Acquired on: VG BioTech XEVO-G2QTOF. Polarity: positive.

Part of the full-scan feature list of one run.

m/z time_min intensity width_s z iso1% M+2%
460.859 0.72 8.1e2 2 - - -
129.041 0.72 5.5e2 2 - - -
230.891 0.72 5.2e2 4 - - -
638.892 0.72 4.1e2 1 1 49 -
117.998 0.72 3.7e2 1 - - -
657.858 0.72 3.7e2 2 - - -
386.926 0.72 3.6e2 2 - - -
242.001 0.72 8.6e2 3 - - -
670.843 0.72 8.1e2 3 - - -
116.987 0.72 7.4e2 4 - - -
102.971 0.72 7.1e2 3 - - -
82.015 0.72 6.9e2 3 - - -
82.538 0.72 6.7e2 2 - - -
654.853 0.72 6.5e2 1 - - -
204.972 0.72 6.0e2 1 - - -
671.839 0.72 5.7e2 2 - - -
332.929 0.72 4.5e2 1 - - -
275.209 0.72 4.2e2 0 - - -
244.001 0.72 3.4e2 2 - - -
61.008 0.72 7.3e2 1 - - -
416.883 0.72 6.5e2 3 - - -
655.862 0.72 6.3e2 2 - - -
88.991 0.72 5.2e2 3 - - -
129.980 0.72 4.3e2 3 - - -
412.922 0.72 3.4e2 2 - - -
107.001 0.72 3.4e2 2 - - -
673.846 0.72 3.3e2 1 - - -
218.912 0.73 7.9e2 3 - - -
415.883 0.73 6.6e2 3 - - -
270.947 0.73 5.9e2 3 - - -
446.870 0.73 5.2e2 2 - - -
430.861 0.73 4.5e2 1 - - -
639.890 0.73 4.3e2 2 - - -
702.798 0.73 4.3e2 1 - - -
202.934 0.73 8.5e2 3 - - -
540.885 0.73 8.1e2 2 - - -
300.903 0.73 5.0e2 2 - - -
672.841 0.73 8.3e2 2 - - -
132.132 0.73 7.6e2 1 - - -
658.837 0.73 3.6e2 2 - - -
